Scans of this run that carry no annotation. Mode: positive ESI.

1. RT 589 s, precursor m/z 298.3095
257.2469 ... 225
298.3104 ... 1000

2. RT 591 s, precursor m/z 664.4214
108.0786 ... 54
216.1416 ... 194
217.1461 ... 116
218.1376 ... 138
219.1520 ... 48
449.2871 ... 629
450.2897 ... 121
475.3021 ... 444
476.3074 ... 138
664.4219 ... 1000

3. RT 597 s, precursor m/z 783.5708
184.0738 ... 70
301.1411 ... 50
393.2974 ... 1000
394.3008 ... 253
413.2657 ... 418
414.2702 ... 153

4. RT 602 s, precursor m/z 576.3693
216.1439 ... 74
240.0777 ... 60
275.1218 ... 65
361.2356 ... 319
362.2317 ... 109
387.2478 ... 180
388.2586 ... 65
558.5195 ... 81
574.4128 ... 54
576.3672 ... 1000

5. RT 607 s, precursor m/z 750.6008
189.0165 ... 100
216.1409 ... 166
275.1977 ... 72
360.3157 ... 132
411.2538 ... 68
413.2654 ... 1000
414.2692 ... 181
589.4877 ... 71
747.3645 ... 66
748.5396 ... 74

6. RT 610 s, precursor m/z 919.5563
503.2415 ... 207
531.2385 ... 226
560.2313 ... 126
591.2597 ... 674
592.2679 ... 365
593.2663 ... 133
659.2979 ... 175
677.2943 ... 288
679.2944 ... 106
919.5563 ... 1000

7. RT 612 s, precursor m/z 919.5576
476.2568 ... 132
531.2368 ... 313
532.2455 ... 129
559.2325 ... 182
591.2577 ... 1000
592.2614 ... 534
659.2869 ... 275
677.2923 ... 297
678.2969 ... 172
919.5573 ... 902

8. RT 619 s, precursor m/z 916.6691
476.2563 ... 135
503.2410 ... 156
531.2382 ... 287
532.2397 ... 125
559.2324 ... 177
591.2590 ... 1000
592.2595 ... 281
659.2844 ... 249
677.2947 ... 237
916.6675 ... 121

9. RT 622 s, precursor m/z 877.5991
228.1484 ... 113
301.1256 ... 138
329.1576 ... 106
345.1523 ... 116
362.2067 ... 113
369.2253 ... 101
635.3778 ... 157
873.6437 ... 146
874.6591 ... 146
877.5978 ... 1000

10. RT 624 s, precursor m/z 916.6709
476.2563 ... 65
503.2449 ... 121
531.2399 ... 214
532.2419 ... 67
559.2343 ... 135
591.2605 ... 1000
592.2634 ... 260
659.2884 ... 186
660.2896 ... 99
677.2949 ... 285

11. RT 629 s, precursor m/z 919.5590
504.2483 ... 95
531.2391 ... 279
532.2430 ... 107
559.2332 ... 146
591.2602 ... 1000
592.2626 ... 414
659.2881 ... 184
677.2945 ... 290
678.2999 ... 118
919.5583 ... 798

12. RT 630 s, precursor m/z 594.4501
152.0333 ... 28
172.0976 ... 24
178.0824 ... 27
180.0628 ... 32
254.0995 ... 32
264.2697 ... 25
346.2741 ... 22
579.4466 ... 28
591.4660 ... 31
594.4495 ... 1000

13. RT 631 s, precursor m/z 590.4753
172.0960 ... 81
180.0598 ... 77
250.1768 ... 426
251.1815 ... 147
570.5165 ... 175
587.4240 ... 89
587.4725 ... 209
588.4589 ... 1000

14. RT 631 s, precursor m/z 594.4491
152.0297 ... 37
180.0666 ... 78
254.0983 ... 83
292.1864 ... 30
346.2777 ... 39
362.2630 ... 29
591.4585 ... 50
592.4856 ... 37
592.6719 ... 37
594.4489 ... 1000

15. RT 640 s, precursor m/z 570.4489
161.1322 ... 41
570.4487 ... 1000

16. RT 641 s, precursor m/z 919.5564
476.2554 ... 139
531.2381 ... 245
532.2394 ... 109
559.2352 ... 146
591.2610 ... 1000
592.2613 ... 373
593.2661 ... 115
659.2829 ... 211
677.2947 ... 311
919.5569 ... 858

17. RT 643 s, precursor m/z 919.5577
503.2432 ... 88
531.2379 ... 282
559.2340 ... 105
591.2596 ... 1000
592.2639 ... 339
659.2860 ... 134
660.2853 ... 96
677.2962 ... 291
678.2981 ... 117
919.5591 ... 632

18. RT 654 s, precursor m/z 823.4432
137.0632 ... 106
271.1649 ... 85
289.1808 ... 64
508.2734 ... 53
535.2711 ... 693
536.2743 ... 399
819.5339 ... 154
820.5467 ... 201
821.5413 ... 178
823.4425 ... 1000

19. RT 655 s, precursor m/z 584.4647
152.0303 ... 45
180.1344 ... 45
563.4838 ... 58
584.4625 ... 1000

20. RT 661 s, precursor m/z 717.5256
283.2654 ... 74
491.2961 ... 395
492.2989 ... 102
493.3036 ... 62
584.4659 ... 50
714.5107 ... 46
715.4576 ... 55
715.5046 ... 75
715.5470 ... 55
717.5237 ... 1000

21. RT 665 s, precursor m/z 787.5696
184.0724 ... 122
277.2503 ... 76
296.2669 ... 56
535.3253 ... 396
535.3875 ... 77
536.3273 ... 131
537.3347 ... 55
784.6009 ... 68
785.6437 ... 60
787.5712 ... 1000

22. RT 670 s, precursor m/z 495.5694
242.2849 ... 47
254.1023 ... 88
264.2696 ... 60
478.4627 ... 51
495.5683 ... 1000

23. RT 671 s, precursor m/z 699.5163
447.2740 ... 589
448.2749 ... 220
449.2764 ... 51
477.3627 ... 37
542.4893 ... 28
554.3721 ... 45
696.5715 ... 42
699.5162 ... 1000

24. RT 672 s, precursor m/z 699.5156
254.0987 ... 27
447.2723 ... 375
448.2739 ... 70
449.2827 ... 40
699.5139 ... 1000

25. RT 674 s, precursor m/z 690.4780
214.1559 ... 54
285.2485 ... 48
355.2237 ... 54
540.3454 ... 51
686.4388 ... 382
687.4401 ... 1000
688.3113 ... 54
688.4432 ... 281
688.6108 ... 62
690.4808 ... 366

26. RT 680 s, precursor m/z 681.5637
343.2107 ... 234
439.2031 ... 320
495.2642 ... 516
497.2684 ... 322
551.3294 ... 357
663.4506 ... 1000
664.4478 ... 201
665.4581 ... 224
679.4356 ... 207
681.5642 ... 559

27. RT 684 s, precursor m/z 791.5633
158.9645 ... 41
226.9516 ... 64
255.2304 ... 135
256.2360 ... 75
586.4800 ... 39
587.4789 ... 39
787.6045 ... 73
788.6112 ... 67
789.5705 ... 35
791.5632 ... 1000

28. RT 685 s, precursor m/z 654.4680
403.2472 ... 56
586.4809 ... 1000
587.4814 ... 380
588.4788 ... 80
609.4563 ... 58
651.5447 ... 149
652.5076 ... 61
652.5427 ... 139

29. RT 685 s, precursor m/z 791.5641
158.9628 ... 66
226.9516 ... 120
245.1124 ... 120
256.2345 ... 151
313.2742 ... 68
615.4920 ... 65
787.5731 ... 74
787.6187 ... 68
788.6194 ... 121
791.5636 ... 1000

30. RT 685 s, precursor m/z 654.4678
342.2290 ... 100
586.4822 ... 1000
587.4894 ... 497
588.4896 ... 198
651.4683 ... 54
651.5499 ... 176
652.5529 ... 90
654.4686 ... 68

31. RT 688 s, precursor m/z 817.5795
119.0854 ... 32
175.1375 ... 24
281.2466 ... 94
282.2496 ... 89
283.2587 ... 22
749.5217 ... 21
813.6234 ... 52
814.6389 ... 60
815.6324 ... 37
817.5788 ... 1000

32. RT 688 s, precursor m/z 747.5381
255.2320 ... 79
256.2399 ... 55
313.2757 ... 28
491.2959 ... 53
492.2925 ... 32
505.3425 ... 59
743.5828 ... 73
744.5386 ... 57
745.5444 ... 79
747.5365 ... 1000

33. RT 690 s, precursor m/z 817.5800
150.0935 ... 44
281.2437 ... 118
282.2511 ... 108
283.2539 ... 51
749.5273 ... 48
814.6129 ... 103
815.5750 ... 88
817.5792 ... 1000

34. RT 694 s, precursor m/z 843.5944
269.2453 ... 43
308.2651 ... 76
447.2162 ... 38
462.2393 ... 49
517.2559 ... 50
548.2835 ... 39
839.6512 ... 43
840.6541 ... 41
841.6549 ... 57
843.5950 ... 1000

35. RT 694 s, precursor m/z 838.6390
121.0644 ... 93
233.1904 ... 148
277.2161 ... 128
289.2532 ... 67
307.2626 ... 1000
308.2672 ... 275
835.5587 ... 67
835.6395 ... 73
836.5493 ... 69
838.6407 ... 981

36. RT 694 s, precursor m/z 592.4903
255.1570 ... 1000
255.2061 ... 68
256.1594 ... 161
257.1676 ... 80
590.5167 ... 72
590.8509 ... 60

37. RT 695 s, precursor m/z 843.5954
307.2619 ... 98
308.2665 ... 76
309.2656 ... 55
447.2149 ... 64
461.2288 ... 72
462.2418 ... 130
548.2865 ... 74
839.6398 ... 66
840.6472 ... 59
843.5940 ... 1000

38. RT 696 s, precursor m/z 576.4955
574.4798 ... 177
576.4927 ... 1000

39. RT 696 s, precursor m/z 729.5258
281.2533 ... 56
447.2903 ... 47
574.4734 ... 44
577.5020 ... 96
685.4460 ... 59
686.4362 ... 56
727.4837 ... 146
727.5605 ... 67
729.5280 ... 1000

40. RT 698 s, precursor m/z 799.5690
175.1351 ... 50
226.9502 ... 36
233.1900 ... 46
269.2490 ... 138
270.2512 ... 40
307.2609 ... 62
308.2664 ... 82
515.2354 ... 45
795.6064 ... 34
799.5684 ... 1000

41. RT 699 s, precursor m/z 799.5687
136.0857 ... 22
239.1702 ... 22
269.2471 ... 108
270.2471 ... 30
307.2585 ... 54
516.2557 ... 31
795.6185 ... 67
796.6137 ... 33
797.4901 ... 32
799.5701 ... 1000

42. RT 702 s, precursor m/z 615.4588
612.4908 ... 93
613.4941 ... 81
615.4586 ... 1000

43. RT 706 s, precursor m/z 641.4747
281.2520 ... 17
282.2516 ... 23
304.2393 ... 22
529.3409 ... 35
576.4977 ... 26
641.4742 ... 1000

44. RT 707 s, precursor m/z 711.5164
269.2479 ... 59
576.5004 ... 60
708.5714 ... 71
711.5178 ... 1000

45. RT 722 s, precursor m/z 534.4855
250.2505 ... 110
262.2529 ... 1000
263.2543 ... 151
280.2621 ... 222
284.2949 ... 101
500.4785 ... 116
518.4932 ... 872
519.4978 ... 363
520.5040 ... 78
534.4850 ... 683

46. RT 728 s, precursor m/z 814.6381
233.1929 ... 78
277.2176 ... 113
283.2630 ... 1000
284.2667 ... 219
535.3176 ... 41
814.6400 ... 582

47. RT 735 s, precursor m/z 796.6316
165.0905 ... 45
233.1950 ... 76
265.2466 ... 59
291.2642 ... 53
309.2797 ... 1000
310.2827 ... 185
793.5961 ... 42
794.5914 ... 47
796.6307 ... 705

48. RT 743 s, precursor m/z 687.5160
284.2648 ... 25
575.3876 ... 37
684.5640 ... 26
685.4317 ... 109
687.5139 ... 1000

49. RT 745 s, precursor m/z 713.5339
573.4942 ... 73
584.5012 ... 109
709.5815 ... 52
710.5898 ... 52
711.5798 ... 54
713.5313 ... 1000

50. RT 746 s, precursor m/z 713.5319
554.2790 ... 42
584.5018 ... 32
710.5912 ... 40
711.4250 ... 62
713.5320 ... 1000

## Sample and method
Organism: Cyanobacteria
Instrument: maXis
Study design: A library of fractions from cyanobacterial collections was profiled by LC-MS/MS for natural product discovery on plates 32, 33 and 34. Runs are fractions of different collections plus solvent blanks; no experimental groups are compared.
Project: Cyanobacteria Plate 32 33 34
